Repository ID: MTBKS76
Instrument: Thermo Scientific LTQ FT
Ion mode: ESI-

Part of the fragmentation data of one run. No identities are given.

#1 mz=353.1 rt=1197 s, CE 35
Major (33-100%):
191.0
Minor (0-8%):
179.0 192.0 173.0

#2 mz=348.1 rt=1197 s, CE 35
Major (33-100%):
206.9 304.0
Moderate (8-33%):
290.8
Minor (0-8%):
305.0

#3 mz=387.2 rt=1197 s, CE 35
Major (33-100%):
163.1
Moderate (8-33%):
207.1 369.2 341.0 225.0
Minor (0-8%):
348.0 164.1 344.1 328.8 349.8 339.9

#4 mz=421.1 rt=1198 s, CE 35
Major (33-100%):
375.0
Moderate (8-33%):
376.0

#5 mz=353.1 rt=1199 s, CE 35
Major (33-100%):
191.0
Moderate (8-33%):
173.0 179.0
Minor (0-8%):
192.0

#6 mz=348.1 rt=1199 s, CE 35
Major (33-100%):
303.9 207.0
Moderate (8-33%):
290.8
Minor (0-8%):
305.0

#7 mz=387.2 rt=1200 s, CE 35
Major (33-100%):
163.0 207.1
Moderate (8-33%):
369.1 341.0 225.0 164.1
Minor (0-8%):
347.9 344.0 370.2

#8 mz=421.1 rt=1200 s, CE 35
Major (33-100%):
375.0
Moderate (8-33%):
376.0

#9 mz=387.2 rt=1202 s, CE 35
Major (33-100%):
163.0
Moderate (8-33%):
207.0 369.1 164.1 347.8 341.0 225.1
Minor (0-8%):
344.1

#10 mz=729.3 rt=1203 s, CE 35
Major (33-100%):
682.8
Moderate (8-33%):
520.9 659.2
Minor (0-8%):
660.2

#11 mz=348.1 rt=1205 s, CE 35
Major (33-100%):
304.1 207.0
Moderate (8-33%):
291.0
Minor (0-8%):
305.1

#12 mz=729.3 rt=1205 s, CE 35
Major (33-100%):
682.9
Moderate (8-33%):
521.0 682.2 659.2
Minor (0-8%):
660.2

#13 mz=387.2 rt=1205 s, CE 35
Major (33-100%):
163.0
Moderate (8-33%):
207.0 369.1 341.0 164.0
Minor (0-8%):
347.9 225.2 370.2

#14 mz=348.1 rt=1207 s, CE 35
Major (33-100%):
304.0 207.0
Moderate (8-33%):
290.9
Minor (0-8%):
305.0

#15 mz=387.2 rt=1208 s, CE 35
Major (33-100%):
163.0
Moderate (8-33%):
369.2 207.0
Minor (0-8%):
164.0 347.9 341.0

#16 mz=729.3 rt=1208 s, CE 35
Major (33-100%):
682.8
Moderate (8-33%):
520.9 659.3
Minor (0-8%):
660.3 710.0

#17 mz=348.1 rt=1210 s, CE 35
Major (33-100%):
304.0 207.0
Moderate (8-33%):
290.9
Minor (0-8%):
305.0 208.1

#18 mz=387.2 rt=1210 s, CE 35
Major (33-100%):
163.0
Moderate (8-33%):
207.1 369.2 164.1
Minor (0-8%):
341.1 347.7

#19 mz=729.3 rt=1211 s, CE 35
Major (33-100%):
682.9 659.2
Moderate (8-33%):
521.0 660.3
Minor (0-8%):
668.2 709.9 667.1

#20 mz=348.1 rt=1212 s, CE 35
Major (33-100%):
304.0 207.0
Moderate (8-33%):
290.9
Minor (0-8%):
208.1 305.0

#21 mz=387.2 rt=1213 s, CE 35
Major (33-100%):
163.0
Moderate (8-33%):
207.1 369.1 164.1
Minor (0-8%):
341.1 224.1

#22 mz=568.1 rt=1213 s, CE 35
Major (33-100%):
520.7 347.9
Moderate (8-33%):
521.8 304.1 520.0 207.0
Minor (0-8%):
359.0 498.9 550.0 500.9 522.8 219.0 483.6 510.9

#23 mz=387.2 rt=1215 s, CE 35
Major (33-100%):
163.1
Moderate (8-33%):
207.1 224.0 369.2 223.0 341.0 225.1
Minor (0-8%):
164.1 347.9 344.1 208.0

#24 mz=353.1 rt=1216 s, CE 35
Major (33-100%):
191.0
Minor (0-8%):
173.0 179.0 192.1 294.8

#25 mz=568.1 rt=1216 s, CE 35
Major (33-100%):
347.9 520.7
Moderate (8-33%):
521.8 206.9 304.1 520.1
Minor (0-8%):
369.2 358.7 500.9 218.9 522.8

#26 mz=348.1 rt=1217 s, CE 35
Major (33-100%):
304.0 207.0
Moderate (8-33%):
290.9
Minor (0-8%):
305.1

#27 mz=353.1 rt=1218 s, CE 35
Major (33-100%):
191.0
Minor (0-8%):
192.0 179.1

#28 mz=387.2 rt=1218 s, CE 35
Major (33-100%):
163.0 224.0 207.0
Moderate (8-33%):
222.9 369.2 347.9 164.1 341.0 225.1 344.0 248.1
Minor (0-8%):
368.1 342.0 208.0

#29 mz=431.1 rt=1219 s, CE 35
Major (33-100%):
385.0
Minor (0-8%):
223.1 386.0

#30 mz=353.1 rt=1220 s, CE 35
Major (33-100%):
191.0
Minor (0-8%):
192.0 179.1

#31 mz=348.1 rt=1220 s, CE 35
Major (33-100%):
304.1 207.0
Moderate (8-33%):
290.9
Minor (0-8%):
305.2

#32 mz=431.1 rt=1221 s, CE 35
Major (33-100%):
384.9
Minor (0-8%):
223.1 386.0

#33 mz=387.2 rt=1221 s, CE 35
Major (33-100%):
224.0 163.0 223.0 207.0
Moderate (8-33%):
369.2 341.0 225.0 347.9 344.1 342.0
Minor (0-8%):
164.1 248.1 319.1

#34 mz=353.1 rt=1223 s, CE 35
Major (33-100%):
191.0
Minor (0-8%):
192.0

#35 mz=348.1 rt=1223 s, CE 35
Major (33-100%):
304.0 207.0
Moderate (8-33%):
291.0
Minor (0-8%):
305.2

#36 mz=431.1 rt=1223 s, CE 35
Major (33-100%):
384.9
Minor (0-8%):
223.0 385.9

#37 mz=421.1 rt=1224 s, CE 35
Major (33-100%):
375.0
Moderate (8-33%):
376.0

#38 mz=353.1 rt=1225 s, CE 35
Major (33-100%):
191.0
Minor (0-8%):
192.0

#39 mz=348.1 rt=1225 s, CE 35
Major (33-100%):
304.0 207.0
Moderate (8-33%):
290.9
Minor (0-8%):
305.1 208.1

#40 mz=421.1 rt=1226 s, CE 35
Major (33-100%):
375.0
Moderate (8-33%):
376.0

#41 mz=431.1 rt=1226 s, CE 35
Major (33-100%):
385.0
Minor (0-8%):
386.0 223.0

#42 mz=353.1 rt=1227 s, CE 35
Major (33-100%):
191.0
Minor (0-8%):
192.1 179.1

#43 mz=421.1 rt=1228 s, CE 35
Major (33-100%):
375.0
Moderate (8-33%):
376.0

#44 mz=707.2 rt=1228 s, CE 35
Major (33-100%):
353.0
Minor (0-8%):
354.0

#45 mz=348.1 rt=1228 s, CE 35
Major (33-100%):
304.0 206.9
Moderate (8-33%):
290.8
Minor (0-8%):
305.0 208.1

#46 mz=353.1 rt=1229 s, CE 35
Major (33-100%):
191.0
Minor (0-8%):
192.1 179.0

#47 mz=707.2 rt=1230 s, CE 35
Major (33-100%):
353.0

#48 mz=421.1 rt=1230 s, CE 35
Major (33-100%):
375.0
Minor (0-8%):
376.1

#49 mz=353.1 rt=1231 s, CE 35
Major (33-100%):
190.9
Minor (0-8%):
192.0 179.0

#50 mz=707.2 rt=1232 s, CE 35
Major (33-100%):
353.0

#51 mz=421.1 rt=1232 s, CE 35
Major (33-100%):
375.0
Moderate (8-33%):
376.0

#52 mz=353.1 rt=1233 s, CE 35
Major (33-100%):
190.9
Minor (0-8%):
192.0

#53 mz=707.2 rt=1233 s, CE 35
Major (33-100%):
352.9

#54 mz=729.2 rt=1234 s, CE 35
Major (33-100%):
375.0
Moderate (8-33%):
566.9 376.0
Minor (0-8%):
568.1

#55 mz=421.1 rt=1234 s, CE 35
Major (33-100%):
375.1
Moderate (8-33%):
376.1

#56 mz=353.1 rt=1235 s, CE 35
Major (33-100%):
191.0
Minor (0-8%):
192.0 179.1

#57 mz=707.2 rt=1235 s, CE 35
Major (33-100%):
353.0

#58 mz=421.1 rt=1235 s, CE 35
Major (33-100%):
375.0
Moderate (8-33%):
376.0

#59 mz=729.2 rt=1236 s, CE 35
Major (33-100%):
375.1
Moderate (8-33%):
567.0 376.1
Minor (0-8%):
568.0

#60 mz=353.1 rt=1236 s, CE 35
Major (33-100%):
191.0
Minor (0-8%):
192.0 179.0

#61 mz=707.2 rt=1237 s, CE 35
Major (33-100%):
352.9

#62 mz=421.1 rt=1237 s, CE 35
Major (33-100%):
375.1
Moderate (8-33%):
376.0

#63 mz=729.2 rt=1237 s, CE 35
Major (33-100%):
375.0
Moderate (8-33%):
566.9 376.0
Minor (0-8%):
568.0

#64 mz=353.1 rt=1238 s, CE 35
Major (33-100%):
190.9
Minor (0-8%):
191.9

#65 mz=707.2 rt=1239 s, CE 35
Major (33-100%):
353.0

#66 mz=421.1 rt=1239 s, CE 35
Major (33-100%):
375.0
Moderate (8-33%):
376.0

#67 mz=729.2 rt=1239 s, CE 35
Major (33-100%):
375.1
Moderate (8-33%):
567.0 376.1
Minor (0-8%):
659.2 568.0

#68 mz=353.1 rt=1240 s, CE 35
Major (33-100%):
191.0
Minor (0-8%):
192.0 179.0

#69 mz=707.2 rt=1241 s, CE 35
Major (33-100%):
353.0
Minor (0-8%):
353.9

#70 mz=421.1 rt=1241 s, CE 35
Major (33-100%):
375.0
Moderate (8-33%):
376.0

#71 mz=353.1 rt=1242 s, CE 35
Major (33-100%):
191.0
Minor (0-8%):
192.0 179.0

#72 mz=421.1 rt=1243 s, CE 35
Major (33-100%):
375.0
Moderate (8-33%):
376.0

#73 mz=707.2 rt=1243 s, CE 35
Major (33-100%):
352.9
Minor (0-8%):
354.0 660.8 513.0

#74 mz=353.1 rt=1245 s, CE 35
Major (33-100%):
191.0
Minor (0-8%):
192.0 179.0

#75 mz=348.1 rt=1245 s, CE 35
Major (33-100%):
304.0 207.0
Moderate (8-33%):
291.0
Minor (0-8%):
305.1 208.1

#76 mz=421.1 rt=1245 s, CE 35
Major (33-100%):
375.0
Moderate (8-33%):
376.1

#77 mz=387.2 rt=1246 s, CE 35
Major (33-100%):
207.0 163.1
Moderate (8-33%):
369.1 341.1 223.0 224.0 347.8 344.1 248.0 370.2 208.1 206.1 247.0 164.1

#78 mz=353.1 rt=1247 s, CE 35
Major (33-100%):
191.0
Minor (0-8%):
192.0 179.0

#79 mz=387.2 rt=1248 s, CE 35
Major (33-100%):
207.1 163.0
Moderate (8-33%):
369.1 223.0 341.0 224.1 247.9 347.8 208.1 225.1
Minor (0-8%):
205.0 164.0 246.9 344.2

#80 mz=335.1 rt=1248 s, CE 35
Major (33-100%):
173.0
Minor (0-8%):
174.1

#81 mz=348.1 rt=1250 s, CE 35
Major (33-100%):
304.0 207.0
Moderate (8-33%):
290.9
Minor (0-8%):
305.0

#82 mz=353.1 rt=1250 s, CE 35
Major (33-100%):
191.0
Minor (0-8%):
192.0 179.1

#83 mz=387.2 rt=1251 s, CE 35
Major (33-100%):
207.1 163.0
Moderate (8-33%):
369.2 208.0 341.1 206.2 224.1 223.1 248.0
Minor (0-8%):
347.8 344.1 225.0 246.8 164.1

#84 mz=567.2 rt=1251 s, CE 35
Major (33-100%):
520.7
Moderate (8-33%):
520.1 359.0
Minor (0-8%):
347.9

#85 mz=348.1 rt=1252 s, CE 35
Major (33-100%):
304.0 207.0
Moderate (8-33%):
290.9
Minor (0-8%):
305.1 208.1

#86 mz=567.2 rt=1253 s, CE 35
Major (33-100%):
520.8
Moderate (8-33%):
520.1 359.0
Minor (0-8%):
347.8

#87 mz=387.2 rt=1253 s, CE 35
Major (33-100%):
207.1 163.1
Moderate (8-33%):
369.2 222.9 208.1 224.0 341.1 246.9
Minor (0-8%):
348.0 248.0 205.0 206.3 370.1 225.0

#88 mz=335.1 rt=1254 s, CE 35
Major (33-100%):
173.0
Minor (0-8%):
174.0

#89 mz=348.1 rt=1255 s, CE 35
Major (33-100%):
304.0 207.0
Moderate (8-33%):
290.8
Minor (0-8%):
305.1 208.1

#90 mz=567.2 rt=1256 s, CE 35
Major (33-100%):
520.7
Moderate (8-33%):
520.0 359.0
Minor (0-8%):
347.9

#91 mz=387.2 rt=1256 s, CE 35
Major (33-100%):
207.0 163.0 369.1
Moderate (8-33%):
248.0 224.0 341.0 223.1 208.0 347.9 247.4
Minor (0-8%):
342.0 206.1 205.1 328.6
